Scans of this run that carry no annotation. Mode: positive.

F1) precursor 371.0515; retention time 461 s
+++ (33-100%) | 147.0443,259.1572,328.9632,353.2278,354.9682
++ (8-33%) | 129.0335,194.9604,241.1387,268.3254,311.1313
+ (0-8%) | 218.0669,253.0703,275.1050,282.9775,295.0818,312.1119,325.3597,326.6688

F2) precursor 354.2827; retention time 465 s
+++ (33-100%) | 103.0578,174.9947
++ (8-33%) | 337.1774
+ (0-8%) | 309.2489

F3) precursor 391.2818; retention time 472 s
+++ (33-100%) | 148.9524,279.0732
++ (8-33%) | 113.1521,167.0319,261.0836
+ (0-8%) | 319.2139,331.8648,346.2269,347.3108,373.1180,373.9426

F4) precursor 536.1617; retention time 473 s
+++ (33-100%) | 149.0438,281.0491,299.0597,415.0341
++ (8-33%) | 167.0543,221.0829,344.9742,359.0256
+ (0-8%) | 223.0619,225.0411,239.0934,326.9626,341.0156

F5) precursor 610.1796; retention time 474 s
+++ (33-100%) | 285.0079,355.0677
++ (8-33%) | 149.0439,221.0827,239.0933,281.0493,299.0599,400.9813,415.0339
+ (0-8%) | 167.0541,225.0417,344.9746,373.0766,418.9926,489.0531

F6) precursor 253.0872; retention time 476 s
+++ (33-100%) | 196.1798,235.1970,236.2272
++ (8-33%) | 138.0526,178.2183,193.1439,210.9948
+ (0-8%) | 139.1635,181.1222,194.2155,195.1037,217.1962,233.2791,244.2449

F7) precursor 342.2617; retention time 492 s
+++ (33-100%) | 283.1654
++ (8-33%) | 85.0227,181.1990,297.2006,324.0417
+ (0-8%) | 144.0686,260.2540,268.2547,279.2279,282.0786,284.2451,285.0507,298.0694,299.1042,301.0703,310.2026,313.1415,325.1464

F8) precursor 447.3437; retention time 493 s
+++ (33-100%) | 389.2195,391.1044
++ (8-33%) | 346.1653,374.1965
+ (0-8%) | 149.0230,329.1611,335.0413,344.1860,345.1571,360.1794,361.1899,373.1879

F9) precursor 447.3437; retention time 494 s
+++ (33-100%) | 389.1580
++ (8-33%) | 391.0926,431.1696
+ (0-8%) | 99.0783,141.1864,289.1601,307.1876,390.1031,392.0801,429.1840,430.4417

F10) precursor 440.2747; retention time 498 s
+++ (33-100%) | 183.9906,422.2382
++ (8-33%) | 423.2071

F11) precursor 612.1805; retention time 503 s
+++ (33-100%) | 285.0074,355.0671,356.0688,357.0657
++ (8-33%) | 149.0440,221.0824,222.0837,223.0784,239.0930,281.0503,286.0075,287.0046,299.0595,300.0600,301.0571,417.0335,420.9923
+ (0-8%) | 402.9823

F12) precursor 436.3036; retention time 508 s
+++ (33-100%) | 391.1895
++ (8-33%) | 215.2416,322.9449,392.0189,418.2701
+ (0-8%) | 161.0883,189.1413,209.0172,233.2015,257.2513,324.0010,348.8712,375.6609,378.0150,414.7531,419.2435,420.0607,427.9502

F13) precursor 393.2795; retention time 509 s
+++ (33-100%) | 214.0914,333.3015,334.1742,375.2159,376.2572
++ (8-33%) | 133.1036,134.0612,151.0549,154.9775,180.0833,189.1882,190.1298,213.1878,239.1626,263.1539,280.2386,281.1511,352.2435

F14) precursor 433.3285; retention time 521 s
+++ (33-100%) | 388.1414,397.2685,415.2654
++ (8-33%) | 320.8880,322.8976,379.3150,387.1865
+ (0-8%) | 269.0490,289.0964,318.9165,323.9440,351.0835,361.4164,373.0542,389.0224,398.2839,416.0987,416.7576

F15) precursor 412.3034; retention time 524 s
+++ (33-100%) | 145.0570,191.1242,353.2151,394.1456,395.2699
++ (8-33%) | 85.0521,109.0811,121.1177,135.1197,151.1399,159.1312,233.2783,299.3309,349.2544,352.2793,353.8916,367.3101,382.2984

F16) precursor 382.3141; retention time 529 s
+++ (33-100%) | 103.1060,175.1305,365.1680
++ (8-33%) | 203.0991,255.0352,319.3138,322.0891,323.0641,323.9392,337.3089,338.2384,347.3032,364.2108
+ (0-8%) | 139.0629,240.0256,253.1091,267.0590,339.0554

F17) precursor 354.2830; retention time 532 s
+++ (33-100%) | 103.0474,175.0345,337.1919
+ (0-8%) | 211.1144,309.1361,336.2604

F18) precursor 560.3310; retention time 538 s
+++ (33-100%) | 156.0488,174.1132,542.2738
++ (8-33%) | 500.0805,501.0572,515.8397,517.2134,543.3177
+ (0-8%) | 417.2044,458.8490,487.1024,497.2417,502.2357,503.4500,521.9827,529.8123,538.0319,551.9888

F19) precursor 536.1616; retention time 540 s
+++ (33-100%) | 149.0440,281.0493,299.0599,415.0344
++ (8-33%) | 167.0545,184.0721,223.0621,344.9741,359.0262
+ (0-8%) | 221.0828,225.0414,239.0935,326.9642,341.0163,355.0666

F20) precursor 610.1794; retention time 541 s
+++ (33-100%) | 285.0077,355.0675
++ (8-33%) | 149.0438,221.0827,239.0934,281.0490,299.0596,400.9815,415.0344,418.9912
+ (0-8%) | 167.0541,225.0410,344.9738

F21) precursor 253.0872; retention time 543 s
+++ (33-100%) | 196.1447,235.1807
++ (8-33%) | 178.2241,193.0970,211.0143,236.1307
+ (0-8%) | 135.0302,141.1293,146.9619,168.9932,179.1209,194.1815,195.0378,197.2214,207.2641,217.2153,221.1694,225.1759

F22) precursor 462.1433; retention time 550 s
+++ (33-100%) | 104.1064,403.1833
++ (8-33%) | 146.9810,359.0261,406.1218
+ (0-8%) | 100.1111,341.0138,350.0263,437.0102

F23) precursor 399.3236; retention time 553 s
+++ (33-100%) | 255.2055,299.0783,381.2766
++ (8-33%) | 199.0164,273.2124,363.2886
+ (0-8%) | 109.0789,127.1253,129.0367,253.1833,269.2632,300.0940,317.1839,339.3201,340.0406,341.2608,354.7483,382.2254

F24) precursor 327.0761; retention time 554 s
+++ (33-100%) | 250.9157,309.1555
++ (8-33%) | 174.9755,199.0860,213.2073,265.1837,267.1460,281.1385,291.2455
+ (0-8%) | 162.9632,224.9605,235.2186,239.0036,253.2371,268.1457,282.8513,285.1307,310.1355

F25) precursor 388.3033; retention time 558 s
+++ (33-100%) | 144.9784,312.2222,329.1548,330.2075,332.1204,333.1205
++ (8-33%) | 84.9760,146.0234,192.2026,209.1732,210.1699,227.1974,228.2191,311.3266,331.2293,344.4283,345.2469,371.2222

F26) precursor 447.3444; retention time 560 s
+++ (33-100%) | 346.1653,389.2196
++ (8-33%) | 374.1959
+ (0-8%) | 149.0226,273.2195,329.1624,344.1846,345.1586,347.1720,360.1808,361.1882,373.1892

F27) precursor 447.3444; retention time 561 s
+++ (33-100%) | 389.2100
++ (8-33%) | 289.0343,431.1361
+ (0-8%) | 85.0693,99.0618,307.1397,356.2292,387.1111,390.1533,391.1184,402.1053,429.2271,430.2393

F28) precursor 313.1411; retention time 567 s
+++ (33-100%) | 205.0117,295.2339
++ (8-33%) | 91.0756,148.9838,239.0423,253.1954,267.1345,269.2556,271.3022,281.1664
+ (0-8%) | 123.0582,138.1456,237.1363,255.2224,257.2834,272.1308,277.1512,284.1999

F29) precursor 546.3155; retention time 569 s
+++ (33-100%) | 142.0870,160.0611,528.2708
++ (8-33%) | 361.3125,529.3856
+ (0-8%) | 160.9879,387.2286,405.3179,475.3296,483.2927,486.0924,488.3381,501.2984,502.0063,511.2623,526.4533,527.3469,538.4064

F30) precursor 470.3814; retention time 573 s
+++ (33-100%) | 399.3066,417.3098,453.2943
++ (8-33%) | 381.2816,425.5156,435.4022,452.0894,456.1813
+ (0-8%) | 127.1583,244.1277,286.1517,287.1244,357.7407,396.2536,407.3788,409.9963,426.8862,462.5083

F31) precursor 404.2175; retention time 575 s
+++ (33-100%) | 386.2562,387.1857
++ (8-33%) | 157.1501,205.1688,210.1977,259.1062,323.0188,341.2158,343.9167,345.0005,347.9708,350.1023,359.2662,360.8954,369.2877
+ (0-8%) | 260.1747,287.2473,335.2578

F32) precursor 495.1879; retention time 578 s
+++ (33-100%) | 439.0977
++ (8-33%) | 369.2021,440.1354
+ (0-8%) | 432.8976,435.0649,437.0929,451.1633,465.2521,476.8392,477.5539,478.3083

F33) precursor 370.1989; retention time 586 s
+++ (33-100%) | 279.0860,311.1198,314.1281,325.1469,353.1622
++ (8-33%) | 84.9801,170.9647,209.1542,309.9623,313.0626,329.0322,335.1709,352.1042
+ (0-8%) | 166.0899,167.1553,191.0921,311.9590,334.3106

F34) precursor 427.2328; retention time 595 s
+++ (33-100%) | 269.1296
++ (8-33%) | 128.9946,287.1058
+ (0-8%) | 99.1142,111.0422,141.1468,269.7474,315.1167,367.1847,381.4108,382.9559,384.0560,392.0295,409.1208,410.1822,418.3998

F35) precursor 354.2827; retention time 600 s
+++ (33-100%) | 103.0496,175.0244
++ (8-33%) | 337.1708
+ (0-8%) | 199.0677,255.1540

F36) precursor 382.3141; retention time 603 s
+++ (33-100%) | 103.0750,382.3179
++ (8-33%) | 240.9850,258.9958
+ (0-8%) | 100.1124,202.9289,261.1242,265.9395,269.1726,297.9570,357.2574,364.2088

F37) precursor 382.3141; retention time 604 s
+++ (33-100%) | 103.0562,175.0763,364.2288,365.2888
++ (8-33%) | 322.0935,322.9750,337.1758,338.9367
+ (0-8%) | 119.0391,213.1303,240.1500,309.1565,311.2697,324.0240,328.3994,336.1370,338.1002,347.2550

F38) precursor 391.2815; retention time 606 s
+++ (33-100%) | 148.9483,279.0751
++ (8-33%) | 113.0212,166.9906,261.0260,333.1896
+ (0-8%) | 189.1533,231.2316,259.7553,331.0520,331.8492,345.1510,346.3099,347.1079,373.1667,374.0682

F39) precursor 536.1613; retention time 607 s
+++ (33-100%) | 149.0439,281.0493,299.0598,415.0343
++ (8-33%) | 167.0543,221.0826,223.0623,344.9740,359.0257
+ (0-8%) | 104.1067,184.0722,225.0415,239.0930,341.0160

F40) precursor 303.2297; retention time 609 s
+++ (33-100%) | 285.2020
++ (8-33%) | 201.1654,243.1343,257.1927,267.2456,286.1792
+ (0-8%) | 167.0499,175.2018,179.1469,183.1268,185.0213,187.1413,189.1811,197.1611,207.2239,233.1415,247.1799,260.9874

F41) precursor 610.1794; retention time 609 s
+++ (33-100%) | 355.0678
++ (8-33%) | 149.0439,221.0828,239.0935,281.0496,285.0081,299.0601,415.0339,418.9924
+ (0-8%) | 167.0546,225.0414,344.9740,373.0771,400.9821,489.0521

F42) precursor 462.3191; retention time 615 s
+++ (33-100%) | 445.0612
++ (8-33%) | 371.1611,417.2098,444.0553
+ (0-8%) | 145.1356,173.0851,175.1594,183.1726,185.1455,241.2617,380.2084,391.3286,399.2304,402.3242,403.2329,404.2682,418.7355,432.9076

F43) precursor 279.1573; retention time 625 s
+++ (33-100%) | 204.9735,207.1472,236.1631,251.0291,261.1398
++ (8-33%) | 123.1059,137.0893,148.9853,164.1392,165.0368,181.0695,209.1553,222.1339,223.1389,233.0891,243.1973,262.2288
+ (0-8%) | 109.1192

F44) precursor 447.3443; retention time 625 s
+++ (33-100%) | 353.1854,389.2199,391.1410
++ (8-33%) | 165.0301,297.1231,346.1656
+ (0-8%) | 136.9989,149.0227,155.0092,241.0612,335.0769,344.1894,360.1783,374.1968

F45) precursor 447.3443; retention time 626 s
+++ (33-100%) | 389.1785,391.0941
++ (8-33%) | 141.1037,289.1208,307.1579,353.2186,402.7843,429.1854,430.2427,431.0752
+ (0-8%) | 85.1136,99.0758,311.2265,346.1975,354.0904,363.0140,387.1055,392.1108

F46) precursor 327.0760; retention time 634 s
+++ (33-100%) | 250.9088,309.1266
++ (8-33%) | 159.1379,163.1158,175.0243,199.0288,213.0685,267.1860,281.1809,285.0987,291.2066
+ (0-8%) | 161.0209,185.0172,201.1813,219.0907,227.1071,239.0683,252.9933

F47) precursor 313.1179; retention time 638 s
+++ (33-100%) | 204.9571,295.1637
++ (8-33%) | 91.0576,148.9815,239.1484,253.1733,267.1770,271.1805,285.2112,296.0695
+ (0-8%) | 163.1026,180.1804,183.1872,185.1043,224.9651,269.0448,277.2041,281.1937

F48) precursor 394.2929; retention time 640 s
+++ (33-100%) | 85.0341,157.0736,215.1518,233.2553,335.2413,376.1820,377.2718
++ (8-33%) | 121.1000,131.0542,135.0833,149.1376,164.1615,173.1948,193.0944,205.1326,334.2093,336.2840,349.2887

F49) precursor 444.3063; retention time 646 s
+++ (33-100%) | 399.2267,426.1776,427.1882,429.1724
++ (8-33%) | 206.9736,221.1578,227.1340,243.1480,269.1544,326.2318,367.3856,380.8524,384.0423,384.9382,386.1165,399.9835,401.0080,402.8424

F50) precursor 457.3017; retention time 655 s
+++ (33-100%) | 399.2265,439.2371
++ (8-33%) | 181.0249,250.9551,271.0443,311.2603,325.1230,345.0807,376.3137,397.2550,399.9734,412.3313,413.0568,413.9557,425.3315,440.4521,449.3237
+ (0-8%) | 314.3672

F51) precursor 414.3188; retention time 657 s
+++ (33-100%) | 144.9649,193.0507,211.1548,355.2498
++ (8-33%) | 97.0663,109.1189,123.1002,137.0778,217.1677,235.1418,253.2695,271.2770,337.2536,351.2082,356.2440,369.2221,396.3692
+ (0-8%) | 397.2636

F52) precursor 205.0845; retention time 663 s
+++ (33-100%) | 145.0771
++ (8-33%) | 133.0694,149.0904,164.0247,187.2096,188.2148
+ (0-8%) | 73.0936,95.0864,96.1299,107.0711,114.0169,120.9162,152.1236,162.9814

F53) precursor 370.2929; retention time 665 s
+++ (33-100%) | 311.1783
++ (8-33%) | 85.0283,209.0966
+ (0-8%) | 191.1118,227.2150,255.1402,269.1490,310.0717,312.1864,325.3167,328.9475,352.1833,353.1754

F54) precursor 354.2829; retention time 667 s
+++ (33-100%) | 103.0423,175.0269,337.1837
++ (8-33%) | 255.0948
+ (0-8%) | 299.0869,309.2384,336.0513

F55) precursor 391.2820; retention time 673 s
+++ (33-100%) | 113.1156,148.9872,279.1444
++ (8-33%) | 166.9521,261.1365,373.3524
+ (0-8%) | 275.2773,279.8560,331.0978,333.3121,346.3065,346.9389,372.0708,374.2594,391.2798

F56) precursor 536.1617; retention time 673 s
+++ (33-100%) | 149.0440,281.0495,299.0601,415.0345
++ (8-33%) | 167.0545,221.0832,344.9745,359.0263
+ (0-8%) | 184.0725,223.0621,225.0410,239.0934,341.0168

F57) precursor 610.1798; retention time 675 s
+++ (33-100%) | 355.0677
++ (8-33%) | 149.0439,221.0827,239.0932,281.0495,285.0080,299.0596,400.9819,415.0334
+ (0-8%) | 167.0544,184.0721,225.0409,344.9742,418.9922

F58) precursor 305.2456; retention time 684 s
+++ (33-100%) | 235.1807,245.0608,287.1497,288.1777
++ (8-33%) | 163.1611,207.1502,221.1666,261.1585,263.0029,269.2601
+ (0-8%) | 137.1154,177.1422,191.2316,193.1555,244.2325,246.0254,248.0127,264.0708

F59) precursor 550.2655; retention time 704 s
+++ (33-100%) | 494.1812
++ (8-33%) | 449.1218,506.0291,531.8969,532.6212
+ (0-8%) | 190.2413,221.0323,294.9032,365.3140,393.4800,487.2934,490.2432,494.7905,503.8579,505.1316,507.0512,509.2748,533.3533

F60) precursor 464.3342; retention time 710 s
+++ (33-100%) | 419.3944,446.2591,447.1144
++ (8-33%) | 401.2210,405.2327,420.9823,427.6791,442.3777,447.9833
+ (0-8%) | 107.0086,133.0518,171.0993,402.2663,406.2274,408.2693,410.0641,423.2588,429.3589

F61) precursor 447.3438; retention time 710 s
+++ (33-100%) | 346.1657,389.2198
++ (8-33%) | 136.9991,149.0221,155.0094,345.1572,361.1900
+ (0-8%) | 116.1110,193.0261,194.1923,211.0357,292.2643,311.2574,329.1619,334.8987,344.1872,360.1801,374.1961

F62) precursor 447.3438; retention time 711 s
+++ (33-100%) | 289.0700,389.2005,431.0565
++ (8-33%) | 141.0502,307.1886,311.1216,387.1537,390.1665,402.7883,403.8177,429.2054,430.2679
+ (0-8%) | 342.9946,388.2282,391.0900,411.3156,426.9612,432.0537

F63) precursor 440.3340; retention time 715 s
+++ (33-100%) | 219.2623,423.3149
++ (8-33%) | 121.1358,135.1659,144.1275,145.0728,237.1123,243.2083,261.1878,279.2808,363.2767,380.0507,381.2011,382.2090,395.2916,397.1093,422.3638
+ (0-8%) | 399.1454

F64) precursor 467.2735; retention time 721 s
+++ (33-100%) | 449.2126,450.0861
++ (8-33%) | 374.9741,379.3239,404.2869,406.9982,408.2245,409.1779,421.3333,422.3865,423.0274,437.8979,458.4217
+ (0-8%) | 203.1868,319.2645,344.2476,411.2188,442.4540

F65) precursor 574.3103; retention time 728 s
+++ (33-100%) | 557.3673
++ (8-33%) | 389.3961,486.6557,556.4349
+ (0-8%) | 346.2845,365.3883,402.3120,411.2086,500.4065,507.5061,508.1884,512.2593,514.9200,516.1521,529.9509,545.3404,553.9174,555.1749

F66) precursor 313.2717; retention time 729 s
+++ (33-100%) | 204.9949,295.2010
++ (8-33%) | 91.1202,149.0238,183.1169,239.1517,253.1133,257.1897,267.2551,271.1821,296.0630
+ (0-8%) | 109.1343,165.1577,201.0949,221.2349,254.1425,277.3085,281.2007

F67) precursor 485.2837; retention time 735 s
+++ (33-100%) | 425.1085,467.2160,468.3307
++ (8-33%) | 326.9268,352.3638,397.2003,399.1125,408.0455,411.0847,413.2176,426.0559,427.2255,433.6982,440.8108,442.1292,443.1734,448.9720,468.9977

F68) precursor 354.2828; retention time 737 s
+++ (33-100%) | 103.0258,175.0413,337.1507
+ (0-8%) | 199.0072,255.1054,309.2327,336.1944

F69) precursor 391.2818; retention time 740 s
+++ (33-100%) | 148.9819,279.1045
++ (8-33%) | 113.0721,166.9424,261.0942
+ (0-8%) | 331.2407,346.9741,347.9189,373.3165

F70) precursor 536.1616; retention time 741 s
+++ (33-100%) | 149.0439,281.0493,299.0598,415.0343
++ (8-33%) | 167.0542,184.0721,221.0828,223.0620,344.9740,359.0258
+ (0-8%) | 104.1065,112.0751,225.0411,239.0934,326.9635,341.0161,355.0670

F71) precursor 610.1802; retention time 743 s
+++ (33-100%) | 149.0439,221.0827,239.0934,285.0078,299.0597,355.0675
++ (8-33%) | 167.0545,281.0493,344.9738,400.9815,418.9918
+ (0-8%) | 184.0723,225.0412,266.9973,268.9767,359.0274,415.0341,505.1980

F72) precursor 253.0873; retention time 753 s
+++ (33-100%) | 196.1129,235.1335
++ (8-33%) | 138.1170,195.0334,211.0706,236.1566
+ (0-8%) | 137.0449,139.0396,154.1692,171.1881,193.0964,194.2327,197.1688,207.2348,209.2622,210.2128,217.2712,225.1706

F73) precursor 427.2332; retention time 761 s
+++ (33-100%) | 269.1654
++ (8-33%) | 129.0149,286.2116,287.2504,367.1597,382.3100,409.3364
+ (0-8%) | 111.0731,141.0968,285.2469,315.1613,345.0956,383.1022,384.2253,410.2228

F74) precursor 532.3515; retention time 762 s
+++ (33-100%) | 375.1697,431.2316
++ (8-33%) | 487.2937
+ (0-8%) | 319.1068,532.3533

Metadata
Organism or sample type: Mus musculus
Run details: strain: C57BL/6J; material: lung; method: LC-MS/MS lipidomics, HSS T3 column, Velos Orbitrap, positive mode
Data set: Lipidomics reveals dramatic lipid compositional changes in the maturing postnatal lung
Tags: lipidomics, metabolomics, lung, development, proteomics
